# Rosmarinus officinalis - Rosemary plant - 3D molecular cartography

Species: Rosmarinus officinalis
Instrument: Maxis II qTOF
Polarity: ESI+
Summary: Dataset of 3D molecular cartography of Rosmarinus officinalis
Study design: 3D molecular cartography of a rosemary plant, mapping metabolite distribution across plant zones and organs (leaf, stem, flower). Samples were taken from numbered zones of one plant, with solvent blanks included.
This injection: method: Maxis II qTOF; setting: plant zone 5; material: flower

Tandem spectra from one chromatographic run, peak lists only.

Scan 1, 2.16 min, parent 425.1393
308.0959: 13 / 425.1433: 100

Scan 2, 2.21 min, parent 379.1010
335.8854: 13 / 379.1009: 100

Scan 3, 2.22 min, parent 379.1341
150.4944: 8 / 216.0728: 8 / 379.1359: 100

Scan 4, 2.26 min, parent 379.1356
317.0980: 41 / 359.0136: 54 / 379.1391: 100

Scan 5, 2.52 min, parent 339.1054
91.0539: 100 / 127.0365: 9 / 157.0715: 8 / 167.0363: 10 / 253.1440: 6 / 260.9783: 14 / 311.0240: 8

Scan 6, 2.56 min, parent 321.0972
85.0276: 15 / 91.0536: 100 / 143.0839: 12 / 147.0827: 8 / 161.0555: 7 / 173.0607: 23 / 181.0703: 8 / 189.0368: 13 / 199.0708: 20

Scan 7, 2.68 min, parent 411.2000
175.0749: 7 / 203.0492: 10 / 231.1273: 2 / 247.1917: 2 / 388.8615: 11 / 411.1981: 100

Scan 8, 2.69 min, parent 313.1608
188.0021: 100 / 245.1705: 86 / 262.9602: 100

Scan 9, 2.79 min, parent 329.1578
114.0033: 18 / 159.0985: 17 / 202.9643: 14 / 217.0002: 11 / 228.1180: 9 / 269.0297: 11 / 281.1063: 14 / 329.1567: 100

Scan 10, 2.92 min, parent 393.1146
327.1702: 15 / 349.1158: 19 / 393.1169: 100

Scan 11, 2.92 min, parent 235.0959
137.0565: 20 / 160.0542: 37 / 161.0505: 22 / 174.9542: 18 / 175.0743: 96 / 175.0936: 24 / 176.9663: 14 / 187.0729: 100 / 187.1013: 15 / 193.1011: 15

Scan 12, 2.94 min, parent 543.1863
305.0261: 22 / 543.1805: 100

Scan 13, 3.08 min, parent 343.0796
135.0457: 30 / 163.0369: 100 / 181.1287: 16 / 282.8417: 5 / 291.0990: 19

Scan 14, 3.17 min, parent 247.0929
83.0593: 20 / 124.0838: 42 / 198.9625: 21 / 206.1402: 15 / 247.0938: 100

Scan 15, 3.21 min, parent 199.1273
111.1162: 60 / 118.0657: 30 / 158.0474: 58 / 175.9685: 100 / 176.9717: 54

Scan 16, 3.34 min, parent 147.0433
80.5992: 16 / 119.0492: 38 / 124.0405: 23 / 147.0454: 100

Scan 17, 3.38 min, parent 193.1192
84.9559: 11 / 139.0228: 6 / 193.1186: 100

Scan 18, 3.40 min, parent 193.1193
133.9646: 11 / 151.9489: 2 / 179.5325: 11 / 193.1167: 100

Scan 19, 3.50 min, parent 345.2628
291.2388: 13 / 327.2551: 24 / 345.2601: 100

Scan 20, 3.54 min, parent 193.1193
158.8304: 9 / 159.0083: 5 / 160.0026: 36 / 161.0680: 8 / 163.0401: 11 / 193.1184: 100

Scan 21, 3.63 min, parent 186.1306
93.0313: 25 / 98.9854: 25 / 107.0508: 28 / 115.0352: 12 / 127.0891: 53 / 127.1105: 18 / 145.1004: 12 / 161.8310: 29 / 163.1122: 100 / 163.9037: 20 / 183.9655: 34 / 186.1276: 92

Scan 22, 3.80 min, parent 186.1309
107.0528: 7 / 112.1262: 9 / 112.1473: 10 / 121.0696: 7 / 126.0257: 9 / 127.0946: 28 / 127.1193: 2 / 145.1027: 4 / 163.1143: 100 / 165.1148: 9 / 176.0179: 9 / 181.1254: 41 / 181.1585: 9 / 186.1278: 37

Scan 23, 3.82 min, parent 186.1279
73.9205: 12 / 103.0551: 14 / 127.0875: 22 / 144.9565: 13 / 145.1073: 7 / 162.9453: 10 / 163.1128: 100 / 181.1267: 42 / 182.8291: 4

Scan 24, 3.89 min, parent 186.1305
89.0408: 12 / 127.0957: 25 / 129.0544: 7 / 145.1055: 27 / 163.1120: 100 / 163.1360: 10 / 163.1944: 2 / 164.1100: 11 / 171.1023: 10 / 172.0293: 14 / 181.1239: 10 / 181.1453: 6 / 186.1306: 48

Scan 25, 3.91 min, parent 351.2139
349.1119: 6 / 351.2179: 100

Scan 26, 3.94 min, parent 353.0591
185.0427: 79 / 238.1706: 35 / 338.0496: 100

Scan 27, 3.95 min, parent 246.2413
124.0892: 16 / 195.5116: 11 / 246.2450: 100

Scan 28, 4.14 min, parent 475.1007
163.0406: 100 / 204.1187: 16 / 243.0523: 8 / 298.8843: 7 / 347.0533: 19 / 349.1452: 18 / 350.1191: 17 / 406.9875: 21 / 429.1097: 4 / 434.0242: 12

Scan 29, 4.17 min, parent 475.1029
145.0262: 12 / 159.0460: 10 / 163.0397: 100 / 169.0489: 10 / 268.0717: 18 / 295.0611: 23 / 296.0694: 9 / 297.0725: 5 / 313.0838: 18 / 395.0409: 8 / 408.8346: 8

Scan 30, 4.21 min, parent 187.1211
175.9601: 13 / 187.1199: 100

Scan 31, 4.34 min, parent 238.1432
178.1217: 100 / 189.0204: 21 / 196.0486: 28 / 197.0325: 8 / 204.0137: 30 / 204.0359: 71 / 208.0274: 70 / 225.9733: 6

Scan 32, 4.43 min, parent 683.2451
337.0657: 100 / 338.0756: 14 / 339.8285: 2 / 340.0887: 1 / 342.6819: 3 / 348.8070: 3 / 355.0707: 12 / 369.1660: 9 / 406.9752: 2

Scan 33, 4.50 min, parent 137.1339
72.9240: 5 / 76.8774: 4 / 79.8780: 2 / 81.0699: 31 / 91.0459: 3 / 95.0848: 27 / 95.9569: 1 / 137.1323: 100

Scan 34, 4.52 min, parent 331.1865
177.0533: 12 / 220.0358: 20 / 329.3705: 9 / 331.1860: 100

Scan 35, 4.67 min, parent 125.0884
90.0168: 100 / 90.5249: 66 / 97.0740: 81

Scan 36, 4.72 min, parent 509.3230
465.3223: 16 / 496.1321: 5 / 504.4426: 10 / 509.3245: 100

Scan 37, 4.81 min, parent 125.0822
84.9615: 16 / 97.0642: 5 / 125.0785: 100

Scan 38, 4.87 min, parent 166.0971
120.0807: 15 / 124.0915: 20 / 157.8498: 23 / 166.0946: 100

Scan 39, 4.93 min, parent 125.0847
110.9880: 21 / 125.0832: 100

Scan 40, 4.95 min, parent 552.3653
209.9939: 9 / 431.1664: 7 / 511.3345: 100 / 511.3913: 27 / 511.7964: 4 / 512.3542: 13

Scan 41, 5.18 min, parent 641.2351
313.1374: 26 / 339.1735: 15 / 351.0854: 100 / 351.1246: 15 / 351.1954: 16 / 354.4141: 5 / 563.3373: 14

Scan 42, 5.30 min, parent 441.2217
143.0838: 20 / 223.0569: 13 / 409.1961: 19 / 423.3307: 6 / 437.6804: 12 / 441.2203: 100

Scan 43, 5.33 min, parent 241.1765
123.1168: 15 / 213.0067: 16 / 223.1282: 21 / 241.1743: 100

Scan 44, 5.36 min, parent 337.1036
255.1499: 14 / 333.2276: 3 / 337.1032: 100

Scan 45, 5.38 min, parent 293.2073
109.1049: 27 / 115.9622: 19 / 131.0879: 25 / 133.1123: 33 / 147.1139: 49 / 151.1095: 9 / 159.1135: 14 / 165.1249: 26 / 170.1205: 20 / 193.1615: 21 / 198.9063: 21 / 239.9319: 16 / 275.2014: 100 / 283.8425: 21 / 293.2078: 78

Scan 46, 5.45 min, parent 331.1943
173.0594: 4 / 191.1059: 7 / 197.0954: 6 / 200.0820: 2 / 203.1052: 3 / 205.1212: 3 / 215.1062: 23 / 217.1217: 3 / 225.1265: 11 / 229.1209: 6 / 243.1372: 12 / 245.1513: 3 / 257.1874: 2 / 267.1732: 22 / 271.1305: 2 / 271.1660: 2 / 275.1273: 2 / 285.1850: 100 / 289.1424: 4 / 303.1948: 15 / 313.1799: 5 / 331.1906: 87

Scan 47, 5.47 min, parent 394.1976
307.1635: 13 / 307.2133: 1 / 345.9646: 1 / 353.1718: 100 / 353.2264: 2 / 354.1729: 7 / 371.1771: 12

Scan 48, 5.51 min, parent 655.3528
312.2763: 6 / 325.1726: 100 / 353.1711: 21 / 372.1791: 13

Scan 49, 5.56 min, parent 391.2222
173.0580: 13 / 191.1030: 13 / 197.0939: 19 / 215.1064: 39 / 225.1307: 19 / 252.0948: 21 / 255.0703: 11 / 267.1715: 28 / 278.1225: 27 / 285.1821: 100 / 286.1869: 11 / 287.1311: 12 / 303.1888: 17 / 304.0495: 12 / 313.1593: 59 / 322.1666: 69 / 322.6688: 24 / 323.1792: 12 / 331.1916: 92 / 336.1602: 39 / 345.1691: 56 / 359.1705: 22

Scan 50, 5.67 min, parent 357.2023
70.9665: 2 / 164.8341: 14 / 357.2000: 100

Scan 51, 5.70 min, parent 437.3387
96.0875: 100 / 109.1071: 62 / 135.1153: 74 / 149.1270: 71 / 151.1463: 45 / 201.1586: 85 / 229.1581: 83 / 249.1931: 72 / 260.0093: 26 / 285.1874: 60 / 331.2169: 62 / 391.3315: 60 / 392.3350: 45

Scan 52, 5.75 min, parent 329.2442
283.1630: 10 / 285.0630: 16 / 295.0266: 14 / 296.0622: 11 / 301.1808: 11 / 314.0813: 12 / 329.2411: 100

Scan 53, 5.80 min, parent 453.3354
107.0876: 25 / 125.1255: 23 / 169.0978: 25 / 171.1072: 31 / 187.1525: 25 / 189.1681: 39 / 191.1786: 28 / 199.1446: 31 / 201.1597: 52 / 203.1851: 25 / 212.9891: 30 / 213.1652: 51 / 215.1677: 36 / 231.2087: 25 / 259.1714: 33 / 379.3276: 27 / 389.3356: 44 / 407.3243: 100 / 423.3317: 45 / 435.3181: 51 / 435.3671: 30 / 453.3299: 99

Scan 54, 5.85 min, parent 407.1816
187.1120: 6 / 199.1140: 15 / 223.1105: 16 / 239.0614: 21 / 255.1723: 18 / 283.1700: 9 / 284.1778: 10 / 303.1231: 16 / 329.1542: 14 / 334.0812: 7 / 352.7689: 6 / 353.1125: 3 / 356.2161: 7 / 361.1521: 9 / 375.2042: 13 / 384.1717: 15 / 384.6862: 11 / 407.1852: 100

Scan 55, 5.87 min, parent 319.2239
175.1565: 7 / 191.1169: 7 / 193.1119: 7 / 205.1281: 4 / 234.1595: 7 / 249.1553: 8 / 271.1467: 8 / 273.1801: 7 / 273.2754: 8 / 287.1648: 5 / 319.2208: 100

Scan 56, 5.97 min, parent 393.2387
156.8997: 14 / 159.1187: 19 / 214.0265: 17 / 239.1015: 14 / 245.1490: 17 / 254.1066: 20 / 265.0698: 16 / 267.1320: 42 / 276.0795: 17 / 287.1980: 52 / 289.1426: 18 / 297.1788: 15 / 306.1699: 17 / 309.0996: 25 / 315.1777: 43 / 315.6798: 17 / 329.7029: 14 / 338.1790: 100 / 338.6838: 25 / 347.6611: 18 / 347.6982: 14 / 361.1779: 23

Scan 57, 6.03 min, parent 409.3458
137.1403: 39 / 163.1081: 21 / 163.1462: 43 / 173.1341: 29 / 189.1604: 79 / 191.1886: 42 / 203.1849: 100 / 203.2082: 49 / 205.1569: 25 / 217.1879: 35 / 231.2183: 39 / 255.1535: 41 / 255.2075: 30 / 367.3025: 23 / 391.3340: 59

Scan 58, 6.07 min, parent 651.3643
337.1789: 100 / 337.2206: 16 / 337.2644: 3 / 338.1814: 15

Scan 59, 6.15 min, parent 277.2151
73.9427: 71 / 105.0321: 78 / 151.1070: 71 / 151.1461: 77 / 159.1158: 89 / 161.1308: 77 / 185.1318: 45 / 221.1191: 100 / 221.1605: 68

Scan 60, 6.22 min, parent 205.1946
93.0686: 14 / 95.0845: 8 / 107.0609: 8 / 109.0996: 17 / 120.9711: 8 / 121.0994: 30 / 123.1366: 3 / 123.9940: 2 / 133.1489: 6 / 135.1151: 10 / 149.1286: 26 / 163.0782: 17 / 163.1002: 9 / 177.1590: 6 / 205.1916: 100

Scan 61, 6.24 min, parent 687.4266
206.1227: 11 / 339.1907: 10 / 341.1450: 4 / 341.2075: 100 / 341.2413: 16 / 363.8652: 4 / 365.3039: 5 / 368.8384: 5 / 369.1979: 62 / 369.8700: 8 / 369.9924: 5 / 382.2407: 9

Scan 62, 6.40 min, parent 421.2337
227.1431: 16 / 271.2973: 13 / 285.1101: 19 / 295.8400: 12 / 318.1143: 11 / 375.2387: 16 / 421.2328: 100

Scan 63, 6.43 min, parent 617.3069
215.0685: 7 / 285.1160: 100 / 286.1143: 5 / 305.1127: 4 / 310.1826: 15 / 354.1812: 9 / 355.1842: 32 / 372.1984: 8 / 617.3036: 97
